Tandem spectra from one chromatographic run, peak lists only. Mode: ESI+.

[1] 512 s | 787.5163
peaks = {87.0501: 3, 99.0838: 3, 103.0432: 4, 115.0765: 2, 117.0959: 7, 131.0728: 3, 157.1080: 4, 157.1262: 5, 175.1342: 10, 176.1403: 2, 186.1302: 4, 215.1508: 2, 233.1758: 7, 234.1859: 2, 255.1616: 3, 331.2149: 2, 333.1583: 2, 389.2511: 4, 391.1927: 2, 447.2968: 5, 449.2374: 3, 496.3293: 2, 505.3458: 3, 507.2841: 3, 563.3748: 3, 565.3197: 2, 623.3581: 3, 681.3948: 3, 739.4428: 4, 769.4990: 2, 787.5148: 100}

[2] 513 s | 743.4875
peaks = {81.0354: 2, 87.0501: 2, 99.0844: 3, 115.0785: 2, 117.0956: 8, 147.0685: 1, 157.1092: 3, 157.1255: 2, 172.0913: 1, 175.1367: 6, 186.1261: 2, 233.1768: 2, 291.2184: 1, 313.2004: 4, 331.2081: 2, 361.1881: 3, 387.2348: 1, 389.2552: 5, 390.2582: 1, 419.2306: 3, 438.2880: 2, 447.2955: 3, 477.2680: 3, 505.3343: 3, 535.3033: 2, 563.3787: 3, 593.3513: 2, 651.3881: 3, 652.3896: 2, 679.4545: 1, 709.4267: 2, 737.5051: 2, 743.4850: 100}

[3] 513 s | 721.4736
peaks = {87.0491: 2, 99.0854: 2, 103.0440: 2, 108.0908: 1, 115.0770: 2, 116.0814: 1, 117.0937: 3, 157.1224: 2, 175.1363: 6, 179.0970: 1, 186.1290: 1, 233.1764: 2, 255.1590: 1, 277.1721: 1, 313.2022: 2, 331.2135: 2, 371.2487: 1, 375.1919: 3, 389.2487: 3, 433.2431: 4, 434.2491: 1, 447.2942: 3, 491.2806: 2, 492.2838: 1, 505.3311: 1, 549.3259: 2, 563.3741: 2, 607.3741: 2, 608.3711: 1, 665.4009: 3, 692.4753: 2, 718.1354: 2, 718.4489: 2, 718.7831: 2, 719.4756: 1, 721.4741: 100}

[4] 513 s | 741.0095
peaks = {87.0500: 35, 99.0862: 43, 101.1037: 20, 103.0432: 21, 115.0814: 26, 117.0963: 84, 157.1097: 24, 157.1240: 35, 172.0947: 22, 175.1362: 100, 186.1267: 44, 205.1120: 37, 215.1610: 22, 233.1778: 42, 244.1742: 25, 313.2058: 30, 331.2110: 31, 361.1852: 20, 380.2425: 20, 389.2503: 47, 409.2722: 29, 419.2290: 39, 438.2906: 31, 447.2924: 52, 467.3124: 27, 477.2745: 34, 505.3338: 34, 535.3076: 31, 593.3584: 43, 651.3986: 42, 679.1082: 18, 709.4337: 37, 737.4886: 83, 737.9992: 26, 738.5132: 28, 739.4370: 19}

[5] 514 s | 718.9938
peaks = {99.0855: 31, 103.0456: 39, 108.0897: 17, 117.0950: 100, 157.1071: 26, 157.1267: 53, 161.0868: 20, 175.1362: 75, 176.1418: 19, 179.1044: 22, 186.1317: 23, 233.1736: 43, 291.2202: 19, 313.2032: 18, 317.1570: 19, 375.2047: 20, 389.2560: 36, 433.2436: 54, 447.2963: 53, 491.2842: 34, 492.2926: 18, 505.3341: 36, 506.3303: 19, 549.3277: 46, 550.3336: 17, 607.3590: 33, 665.4127: 45, 692.9734: 19, 715.4603: 20, 715.9838: 18, 716.4567: 20}

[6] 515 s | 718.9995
peaks = {87.0489: 36, 99.0846: 21, 103.0437: 44, 115.0827: 27, 117.0956: 100, 157.1061: 35, 157.1264: 39, 161.0849: 24, 175.1356: 96, 186.1283: 41, 233.1758: 61, 313.2022: 49, 331.2119: 22, 375.2017: 26, 389.2524: 61, 433.2466: 44, 447.2932: 49, 491.2815: 31, 492.2795: 23, 505.3350: 18, 549.3300: 37, 550.3312: 18, 607.3697: 33, 665.4008: 28, 692.4780: 35, 715.4808: 41}

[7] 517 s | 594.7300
peaks = {117.0941: 24, 175.1371: 14, 195.0941: 7, 259.1213: 9, 310.3119: 8, 389.2522: 22, 447.2921: 16, 505.3373: 18, 534.8148: 7, 591.3879: 60, 591.7222: 100, 592.0570: 74, 592.3912: 21, 592.7211: 7}

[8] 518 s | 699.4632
peaks = {81.0371: 2, 87.0480: 1, 99.0851: 2, 115.0816: 2, 117.0594: 4, 117.0958: 7, 133.0876: 1, 157.1096: 1, 157.1261: 2, 175.1356: 3, 177.1198: 2, 186.1259: 2, 197.1205: 1, 233.1784: 1, 313.1957: 1, 331.2123: 2, 371.2413: 1, 389.2170: 2, 389.2560: 2, 393.2104: 1, 433.2687: 1, 447.2635: 4, 448.2971: 2, 505.3336: 3, 563.3441: 3, 621.3776: 3, 639.4301: 1, 639.7505: 1, 670.4590: 3, 679.4319: 2, 697.4373: 2, 699.4617: 100}

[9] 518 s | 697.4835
peaks = {87.0496: 17, 99.0803: 22, 115.0800: 21, 117.0600: 56, 117.0954: 100, 133.0903: 26, 157.1069: 25, 157.1264: 26, 175.1378: 94, 176.1406: 17, 177.1134: 26, 186.1286: 15, 233.1720: 22, 313.2018: 26, 331.1779: 22, 371.2463: 16, 389.2182: 47, 389.2544: 37, 447.2594: 48, 447.2945: 30, 447.7811: 15, 503.2796: 16, 505.3307: 31, 563.3436: 35, 563.3694: 33, 564.3467: 18, 621.3752: 40, 622.3877: 18, 670.4565: 48, 679.4269: 28, 680.4484: 20, 689.7485: 16, 694.1046: 23}

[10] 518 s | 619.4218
peaks = {89.0629: 36, 99.0838: 52, 117.0947: 43, 157.1265: 78, 175.1374: 92, 233.1784: 57, 319.2352: 43, 331.2070: 33, 371.2412: 34, 447.2957: 100, 481.2660: 36, 505.3313: 71, 545.3697: 32, 563.3419: 34, 563.3755: 55, 573.3610: 37, 597.3492: 36, 600.3712: 35}

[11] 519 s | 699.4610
peaks = {87.0496: 2, 108.0918: 1, 115.0800: 2, 117.0594: 2, 117.0953: 6, 133.0896: 1, 157.1059: 2, 157.1235: 2, 159.1371: 1, 175.1339: 4, 186.1271: 3, 233.1384: 1, 233.1777: 3, 255.1610: 1, 313.2009: 2, 331.2105: 1, 389.2114: 2, 389.2505: 3, 445.2930: 1, 447.2598: 3, 447.2940: 3, 448.2921: 2, 505.3302: 2, 563.3345: 4, 563.3784: 3, 564.3438: 1, 603.4136: 2, 621.3865: 4, 622.3894: 2, 639.4184: 2, 670.4579: 4, 671.4725: 2, 679.4363: 2, 696.2285: 1, 696.4664: 1, 699.4594: 100}

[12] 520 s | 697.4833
peaks = {89.0668: 22, 99.0857: 64, 115.0805: 35, 117.0600: 44, 117.0943: 71, 157.1259: 55, 175.1007: 28, 175.1364: 100, 186.1101: 26, 233.1782: 40, 234.1817: 21, 331.2097: 44, 371.2465: 32, 389.2183: 55, 389.2546: 78, 390.2088: 22, 447.2587: 35, 447.2955: 49, 448.2620: 19, 505.3036: 47, 525.3447: 21, 562.3561: 20, 563.3406: 24, 621.3992: 44, 670.4706: 34, 670.9564: 36, 679.4344: 48, 693.9723: 21, 694.0958: 24, 694.4545: 28, 695.4341: 21}

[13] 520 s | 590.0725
peaks = {117.0965: 80, 144.0794: 35, 175.1375: 36, 188.1064: 38, 313.1995: 34, 331.2101: 48, 389.2554: 100, 393.2135: 47, 411.2525: 33, 440.2656: 40, 447.2938: 89, 448.2914: 31, 451.2527: 39, 505.3363: 52, 509.2959: 28, 561.3656: 29, 563.3829: 58, 567.3322: 54, 587.0527: 33, 588.5407: 29}

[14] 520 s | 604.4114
peaks = {99.0877: 34, 115.0828: 33, 117.0981: 67, 133.0900: 75, 157.1288: 36, 175.1363: 98, 177.1160: 56, 389.2589: 100, 404.2453: 53, 433.2588: 65, 447.2962: 72, 451.2230: 32, 495.2780: 31, 505.3420: 44, 520.3275: 37, 553.3130: 41, 601.0514: 70, 601.3892: 73, 601.7254: 63, 604.4189: 44}

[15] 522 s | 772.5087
peaks = {81.0366: 2, 99.0867: 3, 103.0433: 3, 115.0782: 3, 117.0956: 10, 157.1260: 5, 175.1353: 6, 186.1283: 5, 205.1080: 2, 215.1483: 2, 233.1792: 4, 244.1701: 2, 255.1574: 1, 291.2220: 2, 313.1981: 2, 317.1929: 1, 331.2127: 3, 361.1832: 2, 389.2523: 4, 390.2614: 2, 409.2704: 2, 419.2303: 3, 429.2791: 2, 447.3005: 5, 477.2652: 4, 489.3214: 2, 505.3378: 3, 535.3088: 4, 563.3707: 2, 593.3539: 3, 651.3975: 4, 709.4285: 4, 737.5010: 2, 767.4708: 2, 768.4880: 2, 772.5071: 100}

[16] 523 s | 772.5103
peaks = {87.0484: 2, 103.0432: 3, 115.0791: 2, 117.0944: 7, 157.1084: 4, 157.1244: 4, 175.1372: 7, 177.1217: 1, 186.1291: 4, 206.1429: 1, 215.1536: 1, 233.1785: 5, 273.1919: 1, 313.2039: 1, 331.2100: 2, 361.1893: 1, 371.2400: 2, 389.2533: 3, 409.2674: 2, 419.2253: 2, 431.2812: 1, 433.2699: 1, 447.2952: 4, 467.3057: 1, 477.2685: 2, 505.3336: 4, 535.3110: 3, 563.3824: 3, 593.3539: 3, 651.3938: 3, 709.4327: 4, 723.4990: 1, 767.4724: 3, 768.4708: 2, 769.4835: 1, 772.5068: 100}

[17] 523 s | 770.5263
peaks = {87.0491: 19, 99.0855: 23, 103.0434: 20, 108.0894: 14, 115.0799: 47, 117.0952: 100, 147.0704: 17, 157.1091: 27, 157.1246: 26, 175.1363: 90, 186.1278: 40, 215.1537: 20, 233.1768: 28, 234.1811: 14, 291.2158: 13, 331.2105: 13, 361.1873: 29, 371.2454: 18, 389.2548: 30, 419.2264: 34, 447.2950: 37, 477.2659: 31, 505.3324: 26, 535.3129: 24, 549.3671: 15, 563.3783: 20, 564.3803: 13, 593.3538: 42, 651.3950: 22, 652.4014: 20, 709.4330: 30, 710.4309: 14, 737.4979: 13, 743.5045: 15, 767.4803: 48, 768.4794: 22}

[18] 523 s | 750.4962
peaks = {87.0507: 1, 101.0989: 1, 103.0435: 4, 108.0879: 1, 115.0786: 3, 117.0949: 10, 157.1082: 3, 157.1265: 2, 173.1187: 1, 175.1362: 8, 177.1166: 1, 186.1255: 3, 233.1788: 4, 313.1980: 1, 371.2460: 2, 375.1995: 4, 389.2527: 4, 429.2841: 2, 433.2407: 2, 447.2949: 5, 491.2834: 3, 505.3362: 3, 549.3231: 4, 563.3750: 2, 607.3610: 3, 665.4039: 2, 680.4644: 1, 688.4475: 1, 723.4529: 2, 747.4841: 7, 747.8203: 10, 748.0108: 1, 748.1535: 6, 748.4837: 5, 748.8309: 1, 750.4944: 100}

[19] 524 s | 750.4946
peaks = {87.0497: 2, 99.0849: 1, 103.0431: 3, 115.0788: 2, 117.0963: 8, 157.1081: 2, 157.1253: 4, 175.1371: 4, 179.1027: 2, 186.1265: 2, 215.1513: 2, 233.1762: 3, 313.1963: 2, 371.2414: 2, 375.2018: 2, 389.2572: 5, 433.2418: 3, 447.2957: 4, 491.2855: 3, 492.2852: 1, 505.3388: 4, 549.3224: 1, 550.3248: 2, 563.3775: 2, 607.3711: 2, 665.4046: 3, 666.4139: 1, 721.4976: 2, 723.4528: 3, 724.4537: 2, 747.4820: 9, 747.8185: 10, 748.1540: 8, 748.4826: 4, 748.8162: 2, 750.4951: 100}

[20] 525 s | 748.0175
peaks = {87.0486: 14, 89.0652: 11, 99.0853: 15, 108.0910: 15, 115.0815: 30, 117.0949: 66, 133.0887: 24, 157.1284: 33, 175.1360: 78, 186.1277: 27, 233.1802: 45, 244.1671: 16, 291.2220: 17, 313.2020: 28, 375.2010: 22, 389.2513: 28, 433.2475: 21, 447.2910: 27, 448.2958: 22, 491.2850: 17, 505.3347: 46, 549.3179: 13, 607.3674: 30, 665.4001: 40, 681.4432: 13, 721.9938: 12, 723.4518: 22, 724.4556: 11, 743.9778: 13, 744.4917: 19, 744.8425: 46, 745.1003: 13, 745.1773: 100, 745.5182: 76, 745.8542: 38, 746.1896: 28}

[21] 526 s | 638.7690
peaks = {89.0646: 25, 115.0794: 25, 117.0969: 100, 133.0902: 23, 175.1377: 55, 177.1130: 24, 291.2170: 20, 313.2018: 29, 331.2155: 26, 389.2544: 41, 426.2511: 18, 447.2949: 56, 448.3025: 25, 481.2625: 30, 505.3337: 57, 539.3043: 18, 542.8386: 20, 563.3896: 28, 597.3544: 22, 621.4211: 17, 635.7559: 17, 636.7426: 17, 636.9302: 17, 637.1902: 28}

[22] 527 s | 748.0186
peaks = {87.0496: 22, 99.0854: 37, 103.0442: 18, 108.0932: 20, 117.0577: 17, 117.0958: 85, 133.0895: 14, 137.1113: 14, 157.1067: 19, 157.1284: 45, 161.0841: 16, 173.1029: 15, 175.1372: 65, 186.1297: 26, 233.1773: 30, 291.2213: 17, 375.2042: 18, 389.2576: 18, 429.2889: 16, 433.2339: 23, 447.2971: 28, 505.3360: 27, 563.3702: 17, 621.4090: 16, 665.4104: 21, 721.4799: 14, 723.4467: 25, 724.4615: 14, 735.4862: 15, 744.4998: 43, 744.8481: 75, 744.9607: 28, 745.1854: 98, 745.5204: 100, 745.8517: 43, 746.1237: 18}

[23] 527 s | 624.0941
peaks = {89.0651: 23, 115.0782: 17, 117.0954: 63, 133.0908: 18, 151.0862: 13, 175.1357: 32, 177.1161: 13, 313.2079: 18, 347.1999: 17, 389.2517: 29, 390.2573: 12, 437.2422: 23, 440.2571: 14, 447.2972: 32, 465.2692: 12, 495.2865: 13, 498.7980: 12, 549.3412: 13, 563.3745: 20, 611.3610: 17, 612.3773: 13, 620.7374: 19, 621.0738: 21, 621.4109: 34, 622.0312: 100}

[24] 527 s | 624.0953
peaks = {99.0852: 38, 103.0457: 23, 115.0787: 23, 117.0951: 79, 133.0901: 21, 175.1367: 53, 177.1169: 34, 233.1785: 28, 313.2021: 30, 331.2101: 29, 389.2555: 33, 437.2351: 35, 447.2951: 51, 448.2984: 23, 462.2772: 33, 469.2726: 27, 505.3358: 60, 553.3227: 27, 563.3713: 34, 607.3954: 24, 611.3650: 46, 621.0667: 35, 621.4178: 42, 622.0331: 100, 622.4165: 26}

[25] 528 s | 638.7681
peaks = {89.0654: 30, 115.0789: 32, 117.0941: 85, 133.0921: 77, 157.1250: 39, 175.1375: 100, 177.1130: 31, 233.1775: 38, 310.1719: 25, 313.2012: 33, 331.2150: 40, 332.2189: 29, 371.2435: 35, 389.2556: 50, 426.2589: 24, 446.2863: 28, 447.2958: 47, 448.2935: 26, 481.2596: 25, 505.3348: 67, 563.3732: 43, 564.3743: 29, 597.3401: 28, 621.4156: 40, 635.4218: 24, 636.4095: 32, 636.7191: 23, 637.1964: 32}

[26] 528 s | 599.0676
peaks = {81.0364: 9, 89.0629: 9, 99.0858: 11, 115.0790: 11, 117.0948: 31, 133.0919: 17, 157.1071: 15, 175.1328: 10, 233.1806: 8, 273.1655: 8, 331.2144: 18, 363.1669: 11, 389.2527: 16, 425.2440: 11, 447.2933: 19, 448.3008: 8, 451.2540: 15, 505.3391: 14, 512.3069: 13, 537.2937: 8, 563.3846: 15, 596.0590: 92, 596.3929: 100, 596.7264: 53, 596.8715: 8, 597.0608: 14}

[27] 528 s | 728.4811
peaks = {108.0906: 1, 115.0828: 2, 117.0605: 3, 117.0960: 8, 133.0898: 1, 157.1075: 4, 166.1331: 1, 175.0984: 2, 175.1364: 3, 177.1196: 2, 186.1243: 2, 233.1775: 4, 255.1599: 1, 291.2186: 1, 313.2008: 2, 331.2102: 3, 371.2404: 2, 389.2158: 4, 389.2523: 2, 433.2627: 1, 447.2571: 3, 447.2952: 4, 448.2593: 1, 505.2990: 3, 505.3393: 2, 506.3365: 2, 563.3401: 3, 564.3414: 2, 621.4020: 2, 651.4288: 1, 679.4198: 3, 681.4397: 1, 703.4615: 1, 703.7996: 2, 725.4943: 1, 728.4814: 100}

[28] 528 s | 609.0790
peaks = {99.0841: 29, 115.0784: 20, 117.0964: 100, 133.0909: 37, 144.0815: 37, 175.1357: 24, 177.1170: 37, 255.1599: 20, 331.2153: 46, 389.2523: 50, 393.2053: 31, 447.2956: 96, 448.2912: 30, 465.2393: 20, 505.3377: 63, 509.2891: 41, 563.3823: 40, 564.3728: 20, 585.3718: 33, 606.0468: 23, 606.3931: 31, 606.7465: 20, 607.3984: 20}

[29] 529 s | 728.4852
peaks = {81.0361: 2, 89.0656: 1, 99.0845: 3, 115.0810: 1, 117.0608: 3, 117.0962: 11, 133.0892: 2, 157.1096: 4, 157.1243: 4, 175.1369: 5, 186.1078: 2, 186.1261: 2, 233.1777: 5, 255.1546: 2, 291.2180: 1, 313.1666: 1, 313.2001: 3, 331.2123: 2, 371.2384: 1, 389.2482: 4, 390.2580: 1, 447.2605: 3, 447.2827: 3, 505.3292: 4, 506.2992: 2, 506.3344: 2, 563.3450: 4, 564.3441: 1, 621.3807: 3, 621.4169: 2, 679.4384: 3, 699.4790: 3, 703.4619: 1, 703.7906: 2, 704.1200: 2, 728.4820: 100}

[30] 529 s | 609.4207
peaks = {87.0466: 25, 89.0646: 33, 99.0858: 53, 115.0798: 43, 117.0954: 55, 133.0876: 34, 157.1298: 30, 175.1366: 63, 233.1770: 28, 313.2008: 60, 331.2171: 42, 371.2477: 44, 389.2563: 100, 390.2529: 27, 393.2108: 55, 407.1967: 34, 447.2926: 97, 448.3021: 21, 451.2552: 25, 469.2895: 25, 469.7906: 22, 498.3122: 32, 505.3361: 59, 509.2877: 24, 563.3750: 38, 564.3817: 30, 606.0657: 30, 606.3926: 53}

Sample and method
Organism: Mus musculus
Mass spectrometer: impact
Preparation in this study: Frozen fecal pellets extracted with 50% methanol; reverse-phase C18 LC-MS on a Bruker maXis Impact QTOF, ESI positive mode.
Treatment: Trypanosoma cruzi infection (CL+Luc)
Infection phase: post
Health: Chagas disease (infected)
Latitude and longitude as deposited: 32.84 N, 117.26 W
Time: day 3 post-infection
Material: feces
Method: LC-MS C18 positive ESI, maXis Impact
Extract: 50% methanol
Repository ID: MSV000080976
